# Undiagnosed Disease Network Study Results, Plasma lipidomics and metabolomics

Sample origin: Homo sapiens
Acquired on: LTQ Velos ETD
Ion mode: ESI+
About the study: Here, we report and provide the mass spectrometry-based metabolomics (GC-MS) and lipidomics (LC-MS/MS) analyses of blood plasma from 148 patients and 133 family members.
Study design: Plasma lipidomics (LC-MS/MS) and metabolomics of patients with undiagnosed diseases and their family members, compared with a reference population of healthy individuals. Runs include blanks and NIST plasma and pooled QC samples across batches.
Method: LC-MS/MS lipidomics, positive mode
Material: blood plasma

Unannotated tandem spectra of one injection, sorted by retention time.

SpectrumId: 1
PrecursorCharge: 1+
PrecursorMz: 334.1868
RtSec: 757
mz_array: [97.0902,101.0253,109.0751,113.0939,115.1395,149.0841,157.1764,169.0965,171.0174,215.1686,274.2424,299.2476,316.1844,317.2674]
intensity_array: [21,26,12,13,15,14,19,30,29,17,12,15,73,100]

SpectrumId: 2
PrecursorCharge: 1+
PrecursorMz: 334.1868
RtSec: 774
mz_array: [97.0776,99.0371,101.0825,111.0927,113.1272,115.0643,148.9805,169.1396,171.1128,215.1805,274.1389,299.1054,316.3069,317.1679]
intensity_array: [20,16,19,12,15,17,20,17,15,14,13,20,42,100]

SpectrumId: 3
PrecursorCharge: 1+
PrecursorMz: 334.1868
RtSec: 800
mz_array: [99.0483,101.0670,111.1204,113.1373,123.0476,157.1045,167.1231,168.9975,171.1320,202.2479,215.1309,299.2797,316.3012,317.2659]
intensity_array: [24,27,15,26,16,26,14,20,28,13,36,22,87,100]

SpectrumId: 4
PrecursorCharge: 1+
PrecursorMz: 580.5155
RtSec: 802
mz_array: [133.0464,177.0578,184.0498,221.1022,273.1891,283.1500,423.3094,562.4066,563.4285]
intensity_array: [4,5,18,2,4,47,87,100,21]

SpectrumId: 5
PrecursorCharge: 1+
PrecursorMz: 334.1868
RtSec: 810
mz_array: [97.0705,99.0764,101.0960,109.1504,113.1017,115.0914,157.0257,169.1420,171.1809,215.2136,257.2117,299.2000,316.3072,317.1622]
intensity_array: [36,23,22,16,28,22,24,29,16,24,13,22,57,100]

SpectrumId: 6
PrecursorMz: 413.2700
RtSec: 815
mz_array: [171.0917,209.0905,223.0431,281.1990,283.1244,301.1797,313.1609,325.2971,339.1558,353.2050,377.3542,394.3487,395.3051,396.4102]
intensity_array: [7,6,6,5,9,100,30,9,4,8,4,6,33,5]

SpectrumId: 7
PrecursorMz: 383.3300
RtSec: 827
mz_array: [123.1435,137.0154,157.0809,237.0664,239.1334,251.1412,253.1074,267.1687,295.1310,309.1468,323.1887,337.2644,347.3033,365.2619]
intensity_array: [9,10,8,8,11,8,19,8,17,10,23,11,9,100]

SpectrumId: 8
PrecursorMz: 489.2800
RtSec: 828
mz_array: [317.0786,328.2568,377.1350,401.2888,415.3237,429.2631,431.2588,433.2263,453.3143,454.2380,471.3447,472.2559,477.7177,480.8882]
intensity_array: [37,12,58,11,11,28,18,21,18,15,100,77,11,48]

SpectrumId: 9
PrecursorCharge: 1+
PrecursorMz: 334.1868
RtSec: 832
mz_array: [97.0787,99.0971,101.1339,113.0640,115.1222,149.0287,157.0872,167.1048,169.0819,171.1333,215.1943,299.2422,316.2544,317.1917]
intensity_array: [24,16,24,24,18,14,16,14,17,17,19,18,42,100]

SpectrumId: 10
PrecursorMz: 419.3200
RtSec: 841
mz_array: [85.0835,127.0949,149.0249,261.1308,275.0723,289.1838,293.1481,307.3120,321.3199,359.1803,363.2830,383.2943,401.2928,402.1743]
intensity_array: [20,63,19,6,100,5,29,6,7,10,7,6,58,18]

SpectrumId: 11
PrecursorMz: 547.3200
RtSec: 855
mz_array: [123.0772,262.2697,305.2329,417.3833,447.3280,459.2832,487.3547,489.0932,503.2973,511.3503,512.3049,528.5126,529.4449,530.3628]
intensity_array: [7,12,11,16,7,12,22,16,8,11,13,36,100,58]

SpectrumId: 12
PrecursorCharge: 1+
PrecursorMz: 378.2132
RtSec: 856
mz_array: [97.0997,99.0505,101.1368,111.0503,113.0745,115.1200,123.1264,141.1463,157.1038,318.1878,343.1996,359.4135,360.2886,361.2529]
intensity_array: [58,49,25,21,33,30,25,24,55,26,22,19,100,76]

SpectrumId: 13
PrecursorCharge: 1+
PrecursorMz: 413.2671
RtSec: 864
mz_array: [209.1453,255.1541,269.2811,281.1960,283.0722,301.1269,313.1709,325.1480,339.2474,353.2896,394.3254,395.2711,396.2057,413.2717]
intensity_array: [2,2,2,1,3,26,9,2,1,2,1,9,1,100]

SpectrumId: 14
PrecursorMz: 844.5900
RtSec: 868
mz_array: [362.4442,520.5615,656.4033,714.5111,723.0240,724.6898,744.9642,784.5500,785.6052,786.5063,808.3723,809.4505,826.6309,827.6107]
intensity_array: [26,75,23,39,49,57,26,57,100,56,38,31,75,65]

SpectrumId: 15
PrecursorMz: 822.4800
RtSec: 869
mz_array: [184.0649,386.2044,518.3383,523.5479,551.5781,604.3088,692.4831,737.3189,762.5016,763.6514,766.2809,803.6777,804.5460,805.5105]
intensity_array: [9,11,6,6,5,100,5,5,17,11,5,8,27,8]

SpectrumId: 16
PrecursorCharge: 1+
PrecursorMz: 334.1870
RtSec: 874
mz_array: [97.1327,99.1009,111.1285,113.1176,115.0449,149.1353,157.2009,167.1675,169.1129,171.0661,215.2644,299.1762,316.2880,317.1913]
intensity_array: [34,14,11,25,17,14,29,15,22,24,31,12,57,100]

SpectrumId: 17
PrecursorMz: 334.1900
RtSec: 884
mz_array: [113.0369,115.1076,123.1495,131.1190,149.1359,155.1474,157.1584,167.0851,169.0655,171.0060,215.2348,299.3148,316.2628,317.2314]
intensity_array: [31,25,15,14,12,15,24,16,26,22,41,15,58,100]

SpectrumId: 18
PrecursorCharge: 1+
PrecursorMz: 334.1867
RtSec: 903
mz_array: [95.1168,101.0691,111.0961,123.0849,131.1441,141.1369,149.1350,157.1231,171.1966,215.0550,274.0944,299.1932,316.2251,317.1811]
intensity_array: [9,30,14,13,13,9,11,19,27,34,12,20,64,100]

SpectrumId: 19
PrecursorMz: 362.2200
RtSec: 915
mz_array: [95.1178,97.0791,99.0703,101.1245,111.0998,113.1547,123.1023,132.1340,141.1708,157.1266,302.1182,327.2504,344.3300,345.1781]
intensity_array: [7,13,19,15,7,17,7,11,9,10,14,10,41,100]

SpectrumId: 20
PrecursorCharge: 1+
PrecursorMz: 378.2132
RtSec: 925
mz_array: [95.1024,99.0106,111.1529,113.1397,115.0789,123.1343,141.1519,157.0711,248.1790,318.1585,342.9797,359.3446,360.2830,361.2084]
intensity_array: [13,37,26,20,42,13,19,31,21,30,29,19,100,69]

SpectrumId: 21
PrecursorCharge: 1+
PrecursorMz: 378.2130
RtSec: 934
mz_array: [97.0681,99.0035,111.0456,113.1306,115.0339,123.1549,157.0490,248.2033,318.1351,343.2205,359.3592,360.2939,361.1880,369.4340]
intensity_array: [36,57,26,41,30,27,53,28,33,26,32,100,96,44]

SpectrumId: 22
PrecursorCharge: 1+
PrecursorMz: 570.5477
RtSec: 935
mz_array: [123.0727,135.0850,137.0992,207.1971,225.1765,254.2835,271.3078,272.2870,311.2941,328.3492,496.5335,552.5259,553.4385,570.5521]
intensity_array: [1,3,1,1,14,6,2,30,2,5,4,2,7,100]

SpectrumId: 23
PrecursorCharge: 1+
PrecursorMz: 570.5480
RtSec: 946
mz_array: [123.0961,135.1124,225.2109,254.3080,272.2951,311.3019,328.3262,371.2703,458.2502,496.5598,513.3253,514.3045,552.7299,553.4723]
intensity_array: [5,9,52,18,100,5,16,5,5,13,7,47,8,28]

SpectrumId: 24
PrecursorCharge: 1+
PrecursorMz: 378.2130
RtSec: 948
mz_array: [97.0868,98.9850,101.1158,113.1170,115.0703,123.1413,141.1071,157.0439,248.2391,318.2740,343.1093,359.3230,360.2260,361.1314]
intensity_array: [27,47,21,35,47,30,34,42,28,20,40,29,100,84]

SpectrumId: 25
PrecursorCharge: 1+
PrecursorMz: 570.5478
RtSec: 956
mz_array: [121.0695,123.1243,135.0617,137.0585,149.0902,207.1860,225.2094,254.2677,271.3079,272.2845,311.3285,496.4467,514.5121,553.4155]
intensity_array: [4,5,7,5,5,4,50,18,8,100,4,15,5,14]

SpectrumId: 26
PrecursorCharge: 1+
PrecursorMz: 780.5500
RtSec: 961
mz_array: [184.0638,185.0216,464.2910,724.6232]
intensity_array: [100,11,3,9]

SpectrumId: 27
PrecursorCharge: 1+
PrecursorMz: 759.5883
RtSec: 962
mz_array: [281.0368,282.0735,503.1742,504.1332,574.7370,618.7673,629.4023,635.5182,699.5358,700.5392,701.4924,741.4975,742.4951,759.5941]
intensity_array: [23,15,15,21,14,13,24,13,33,33,15,31,19,100]

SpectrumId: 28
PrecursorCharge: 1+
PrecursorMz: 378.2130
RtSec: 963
mz_array: [97.0674,99.1316,101.1374,111.1273,113.0486,115.1434,125.1411,141.0961,157.0846,248.2503,318.2960,343.3222,360.3703,361.2158]
intensity_array: [43,52,29,21,32,49,20,19,56,25,20,24,100,80]

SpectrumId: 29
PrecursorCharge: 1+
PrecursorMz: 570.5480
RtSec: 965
mz_array: [121.0744,123.0823,135.0881,149.1258,151.1396,153.1851,225.1894,271.3243,272.3225,283.2456,328.3736,496.5967,514.5506,553.5616]
intensity_array: [3,4,10,6,3,3,46,7,100,2,13,15,4,6]

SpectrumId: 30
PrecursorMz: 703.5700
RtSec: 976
mz_array: [184.0791,185.0398,186.0487,684.6005,685.6291]
intensity_array: [100,20,3,12,5]

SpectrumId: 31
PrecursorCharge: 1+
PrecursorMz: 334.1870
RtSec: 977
mz_array: [97.1101,99.1292,101.1150,109.1383,111.1513,113.0899,115.0899,157.0716,169.0812,171.1723,215.1420,299.2589,316.2667,317.2311]
intensity_array: [17,16,15,11,13,21,14,14,18,23,32,16,50,100]

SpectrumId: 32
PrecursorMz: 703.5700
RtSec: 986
mz_array: [184.0651,185.0586,186.0421,684.5474,685.5893]
intensity_array: [100,25,7,8,11]

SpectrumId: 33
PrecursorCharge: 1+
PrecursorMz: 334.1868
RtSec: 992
mz_array: [99.0378,101.1333,111.0523,113.1362,115.0420,149.1264,157.1128,169.1903,171.1358,215.2051,274.1601,299.2426,316.2628,317.1958]
intensity_array: [19,27,16,39,24,17,28,29,23,32,20,14,73,100]

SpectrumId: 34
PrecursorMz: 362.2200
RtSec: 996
mz_array: [97.0505,99.0307,101.0786,111.1106,113.1186,132.1484,157.1397,243.2294,302.1970,327.2672,343.3002,344.2945,345.1832,353.4146]
intensity_array: [15,15,9,10,12,10,9,8,9,14,12,32,100,14]

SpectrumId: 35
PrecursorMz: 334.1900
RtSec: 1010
mz_array: [99.0397,111.1168,113.0955,123.1468,141.1305,157.1416,167.0815,169.1664,171.1299,215.1989,274.2531,299.1803,316.2541,317.2327]
intensity_array: [14,12,21,10,10,14,12,21,22,24,15,11,38,100]

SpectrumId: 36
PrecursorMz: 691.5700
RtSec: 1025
mz_array: [125.0002,184.0739,185.0775,186.0782]
intensity_array: [2,100,26,12]

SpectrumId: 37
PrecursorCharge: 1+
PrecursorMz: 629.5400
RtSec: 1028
mz_array: [203.1978,204.2056,269.2835,270.2591,341.4046,342.3539,343.3117,344.2672,396.3934]
intensity_array: [3,3,6,6,89,100,20,3,2]

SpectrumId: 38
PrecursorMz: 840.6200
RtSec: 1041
mz_array: [184.1257,459.3819,603.6732,655.6624,657.6320,780.6961,781.5840,782.6207,802.5948,803.6338,811.7260,840.6191]
intensity_array: [8,2,6,7,4,9,40,58,100,30,2,3]

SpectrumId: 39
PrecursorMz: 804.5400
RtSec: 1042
mz_array: [146.9825,184.0742,313.2752,314.2784,488.2275,598.4943,599.4973,619.4728,620.4760,621.4788,743.4647,744.4687,745.4728,804.5458]
intensity_array: [32,9,3,2,2,13,4,16,100,32,3,44,16,9]

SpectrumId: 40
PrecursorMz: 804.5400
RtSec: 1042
mz_array: [619.6832,620.6425,621.5967,744.0501,744.6564,745.3518]
intensity_array: [3,20,3,23,100,23]

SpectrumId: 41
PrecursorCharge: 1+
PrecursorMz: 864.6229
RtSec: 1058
mz_array: [133.0864,146.9822,184.0743,266.0638,502.3306,525.2456,584.3232,596.4771,599.5060,621.4879,623.4941,720.4652,745.4755,804.5438]
intensity_array: [7,30,21,8,100,8,16,7,15,30,12,8,21,31]

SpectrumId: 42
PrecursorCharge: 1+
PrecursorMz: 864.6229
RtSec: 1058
mz_array: [502.4051,584.4219,599.7131,679.6519,779.7045,804.6760,805.6218,806.6964,812.8575,828.6913,829.7906,832.7231,846.7874,847.8165]
intensity_array: [57,13,3,8,26,100,9,71,3,3,3,5,6,11]

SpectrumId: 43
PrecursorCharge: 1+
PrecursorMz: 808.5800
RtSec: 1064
mz_array: [184.0334,185.0113,748.5164,749.5247,808.5859]
intensity_array: [100,15,12,2,3]

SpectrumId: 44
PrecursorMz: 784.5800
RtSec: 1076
mz_array: [184.0559,185.0404,186.0249,643.4966,724.5219,725.5261]
intensity_array: [100,21,4,2,14,13]

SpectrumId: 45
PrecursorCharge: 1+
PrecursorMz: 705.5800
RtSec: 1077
mz_array: [124.9998,184.0738,185.0773,186.0785]
intensity_array: [4,100,29,12]

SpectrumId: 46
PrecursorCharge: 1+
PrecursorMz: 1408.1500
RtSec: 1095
mz_array: [685.6208,686.6592,703.7419,704.6401,705.6001,717.6766,718.6809,886.7827,887.7209,888.6627]
intensity_array: [3,3,87,100,20,3,4,54,74,20]

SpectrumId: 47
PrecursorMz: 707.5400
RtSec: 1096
mz_array: [184.0083,185.0628,186.0804,187.0781,688.7304,689.7306]
intensity_array: [100,17,14,2,2,3]

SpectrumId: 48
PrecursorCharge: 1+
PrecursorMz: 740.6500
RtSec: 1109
mz_array: [184.0809,185.0373,186.1456,681.5969,710.9220,721.7303,722.7411]
intensity_array: [100,29,9,2,10,5,16]

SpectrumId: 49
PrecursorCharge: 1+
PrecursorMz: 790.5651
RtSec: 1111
mz_array: [184.0940,506.4440,524.3611,649.6476,730.6291,731.7614,732.6586]
intensity_array: [100,3,13,2,6,3,36]

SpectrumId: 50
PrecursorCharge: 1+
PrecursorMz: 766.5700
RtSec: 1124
mz_array: [184.0423,623.6124,624.6113,625.5533]
intensity_array: [86,11,67,100]

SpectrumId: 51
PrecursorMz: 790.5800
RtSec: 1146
mz_array: [184.0522,478.3391,480.3309,502.3225,504.4196,550.3492,605.5895,649.5768,650.6789,662.5511]
intensity_array: [100,2,2,4,2,13,16,17,3,7]

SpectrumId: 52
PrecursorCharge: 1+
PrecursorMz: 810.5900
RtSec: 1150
mz_array: [184.0521,185.0475,626.5970,749.6683,750.5848,751.5733]
intensity_array: [100,16,4,6,33,5]

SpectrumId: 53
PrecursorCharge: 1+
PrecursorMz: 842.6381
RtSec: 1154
mz_array: [146.9820,184.0736,455.2506,513.2377,637.5199,659.5023,783.4940]
intensity_array: [37,15,2,4,17,100,13]

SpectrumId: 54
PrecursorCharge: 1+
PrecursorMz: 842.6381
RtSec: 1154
mz_array: [659.6043,783.6163,784.7047]
intensity_array: [13,100,17]

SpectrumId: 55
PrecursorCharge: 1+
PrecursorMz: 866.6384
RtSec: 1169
mz_array: [478.4498,528.3598,610.4444,681.6324,806.7211,807.9474,808.6464]
intensity_array: [8,21,5,4,28,8,100]

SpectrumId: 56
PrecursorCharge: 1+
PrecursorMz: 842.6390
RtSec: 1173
mz_array: [146.9819,184.0739,349.7632,598.1204,623.4710,658.5377,659.5297,765.9499,783.5228]
intensity_array: [28,100,5,6,7,8,37,6,27]

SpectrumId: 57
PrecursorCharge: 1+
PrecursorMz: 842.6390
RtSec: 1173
mz_array: [184.0697,528.3691,659.7530,782.6678,783.5898,784.6885,785.4413]
intensity_array: [4,3,3,12,100,95,2]

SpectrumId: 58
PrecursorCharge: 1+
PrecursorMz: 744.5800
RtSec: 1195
mz_array: [184.0954,185.0788,186.0914,502.4288,503.4401]
intensity_array: [100,18,3,3,7]

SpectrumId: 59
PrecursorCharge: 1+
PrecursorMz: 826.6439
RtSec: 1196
mz_array: [184.0373,462.4458,464.4036,643.5911,650.6266,655.6472,764.6864,766.8414,767.5936,768.7300,790.7281,796.7084,808.1228,809.0330]
intensity_array: [12,6,11,12,6,5,4,16,100,47,4,7,8,9]

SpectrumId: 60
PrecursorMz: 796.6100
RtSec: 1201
mz_array: [184.1346,185.0185,186.0450,612.5902,735.6798,736.6063,737.5867]
intensity_array: [100,16,2,3,2,16,5]

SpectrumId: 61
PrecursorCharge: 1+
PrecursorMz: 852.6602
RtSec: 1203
mz_array: [464.5027,490.3677,551.4258,669.6249,735.4804,792.6700,793.6156,794.6381,808.8779,816.9496,822.6873,834.1243,834.8360,852.6583]
intensity_array: [14,11,6,13,17,24,100,87,5,8,5,13,7,56]

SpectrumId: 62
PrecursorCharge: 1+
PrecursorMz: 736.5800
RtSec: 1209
mz_array: [125.0001,184.0738,185.0774,186.0781]
intensity_array: [3,100,24,10]

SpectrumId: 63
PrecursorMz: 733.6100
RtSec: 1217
mz_array: [184.0737,185.0774,186.0780]
intensity_array: [100,26,12]

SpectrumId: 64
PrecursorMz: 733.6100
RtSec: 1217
mz_array: [184.0774,185.0460,186.1269,715.6804]
intensity_array: [100,28,12,18]

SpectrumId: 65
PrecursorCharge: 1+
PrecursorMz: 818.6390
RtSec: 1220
mz_array: [184.0514,677.4092,690.2839,759.8278,760.7568,800.7789]
intensity_array: [17,3,2,12,100,2]

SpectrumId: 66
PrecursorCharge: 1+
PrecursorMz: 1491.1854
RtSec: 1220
mz_array: [731.6532,745.6647,760.6655,774.6792,943.7133,944.5743]
intensity_array: [53,3,77,9,100,3]

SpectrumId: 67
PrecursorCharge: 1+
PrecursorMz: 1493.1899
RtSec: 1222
mz_array: [731.5939,732.6526,733.6390,745.7340,746.7511,760.6849,761.6372,762.6389,774.7113,775.7471,776.6871,943.7283,944.7335,945.7467]
intensity_array: [35,58,26,3,4,41,81,39,6,7,4,55,100,57]

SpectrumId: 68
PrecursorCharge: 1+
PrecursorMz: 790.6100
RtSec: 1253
mz_array: [125.0003,184.0740,185.0777,186.0785,187.0818]
intensity_array: [4,100,40,41,9]

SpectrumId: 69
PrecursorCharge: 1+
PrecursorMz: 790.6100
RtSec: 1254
mz_array: [184.0488,185.0593,186.0810,187.0829]
intensity_array: [100,44,41,8]

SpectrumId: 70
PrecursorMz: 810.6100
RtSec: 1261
mz_array: [184.1123,625.6143,626.5773,627.5507,630.6807,750.5010,751.4006]
intensity_array: [18,2,13,4,2,100,24]

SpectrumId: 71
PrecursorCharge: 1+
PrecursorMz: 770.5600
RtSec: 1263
mz_array: [95.0855,119.0856,146.9823,184.0739,185.0775,203.1792,341.3060,342.3095,343.3125,565.5211,587.5035,627.5367,628.5396,629.5436]
intensity_array: [5,4,10,100,6,4,17,25,12,6,6,4,9,46]

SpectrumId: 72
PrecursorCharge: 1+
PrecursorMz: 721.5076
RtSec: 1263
mz_array: [184.0671,185.0844,466.4215,467.4226,575.7594,580.6880,596.6657,597.6365,598.6790,661.7169,663.5256,703.4869,704.4918,705.6064]
intensity_array: [100,11,10,7,7,9,13,21,10,5,26,7,11,8]

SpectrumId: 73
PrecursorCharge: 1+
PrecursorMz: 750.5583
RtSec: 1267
mz_array: [184.0579,185.0885,186.0738,359.2796,364.3110,390.3874,392.3231,609.7526,625.6202,626.6311,663.5890,706.6530,707.6549,732.6573]
intensity_array: [100,18,4,9,3,9,41,2,38,32,9,4,6,10]

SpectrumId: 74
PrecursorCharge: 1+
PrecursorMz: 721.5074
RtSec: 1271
mz_array: [124.9997,184.0737,185.0775,186.0784]
intensity_array: [3,100,28,17]

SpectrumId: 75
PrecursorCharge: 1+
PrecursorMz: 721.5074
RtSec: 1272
mz_array: [184.0895,185.1411,186.2346,283.2766,451.8567,479.4459,481.3102,547.6157,574.7264,591.5608,596.7715,597.7322,704.5923]
intensity_array: [100,20,15,6,3,2,3,4,2,4,2,6,4]

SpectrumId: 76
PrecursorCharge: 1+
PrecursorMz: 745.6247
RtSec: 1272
mz_array: [184.0846,603.9645,604.6385,605.4205,727.7101]
intensity_array: [72,16,100,3,9]

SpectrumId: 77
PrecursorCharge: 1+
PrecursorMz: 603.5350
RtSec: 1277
mz_array: [149.1191,161.1991,163.1036,175.0996,177.1233,189.1779,245.1931,263.2234,267.2343,319.2680,529.5835,547.5241,585.6375,603.5277]
intensity_array: [2,2,4,2,2,2,4,16,8,18,5,3,2,100]

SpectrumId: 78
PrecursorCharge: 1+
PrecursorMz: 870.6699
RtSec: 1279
mz_array: [184.1478,687.6447,810.7192,811.7936,812.7638,834.7240,838.8474,852.7611]
intensity_array: [11,2,8,24,100,2,2,3]

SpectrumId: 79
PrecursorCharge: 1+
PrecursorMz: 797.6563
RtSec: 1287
mz_array: [184.1016,185.0479,186.0721,528.4028,737.5965,738.6411,779.7593]
intensity_array: [100,7,3,2,11,6,15]

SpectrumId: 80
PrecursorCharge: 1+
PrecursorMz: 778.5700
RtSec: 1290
mz_array: [385.2899,386.3017,387.2716,389.3324,390.2719,392.3006,393.3143,394.2827,637.5879,653.6940,748.9097,759.6445,760.6204]
intensity_array: [17,31,18,4,10,71,100,43,2,3,5,18,36]

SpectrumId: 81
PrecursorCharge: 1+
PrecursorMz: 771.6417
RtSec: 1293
mz_array: [184.0626,711.6057,712.6149,753.6956]
intensity_array: [100,10,3,15]

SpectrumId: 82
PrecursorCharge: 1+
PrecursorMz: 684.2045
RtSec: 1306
mz_array: [149.0454,221.0852,225.0438,239.0957,266.2850,267.0001,281.0519,285.0107,299.0627,341.0191,355.0714,359.0296,400.9863,429.0902]
intensity_array: [34,50,37,17,35,9,19,23,16,100,64,97,17,31]

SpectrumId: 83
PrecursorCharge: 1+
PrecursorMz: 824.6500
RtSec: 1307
mz_array: [184.0593,185.0432,186.0847,283.2980,506.4255,640.6260,641.6046,681.8876,682.6312,763.6918,764.6767,765.6281,781.6642,806.8184]
intensity_array: [100,24,8,3,4,4,8,7,3,3,25,51,15,3]

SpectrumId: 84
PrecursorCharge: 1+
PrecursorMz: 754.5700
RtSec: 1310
mz_array: [361.3139,362.2935,363.2845,392.3445,393.3466,394.3515,735.7314,736.6747]
intensity_array: [15,27,17,78,100,60,16,43]

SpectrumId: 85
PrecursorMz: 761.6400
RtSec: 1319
mz_array: [184.0300,185.0644,186.1155,743.7464]
intensity_array: [100,26,9,16]

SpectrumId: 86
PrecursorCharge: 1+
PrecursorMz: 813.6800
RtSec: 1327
mz_array: [184.0720,185.0580,186.0403,753.6113,794.7250,795.7358]
intensity_array: [100,18,3,6,21,8]

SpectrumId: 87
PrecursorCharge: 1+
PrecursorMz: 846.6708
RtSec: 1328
mz_array: [184.0219,661.6575,705.5483,787.6488,788.6566,815.5527,816.4754,828.7567,837.1495]
intensity_array: [4,22,4,30,100,2,10,3,4]

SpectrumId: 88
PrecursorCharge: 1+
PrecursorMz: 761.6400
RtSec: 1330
mz_array: [184.0757,185.0417,186.0527,742.7498,743.7215,761.6390]
intensity_array: [100,24,8,4,16,26]

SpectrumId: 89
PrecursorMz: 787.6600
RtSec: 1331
mz_array: [184.0322,185.0262,186.0575,768.7335,769.6794]
intensity_array: [100,20,7,7,15]

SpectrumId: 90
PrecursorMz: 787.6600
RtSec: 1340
mz_array: [184.0183,185.0447,186.0891,768.7412,769.7601]
intensity_array: [100,20,5,8,17]

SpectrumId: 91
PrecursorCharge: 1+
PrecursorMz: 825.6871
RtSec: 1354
mz_array: [184.0363,185.1309,641.6486,642.6127,764.7675,765.6653,766.6277,795.4501,796.3715,807.7256]
intensity_array: [100,3,3,4,5,33,35,8,10,18]
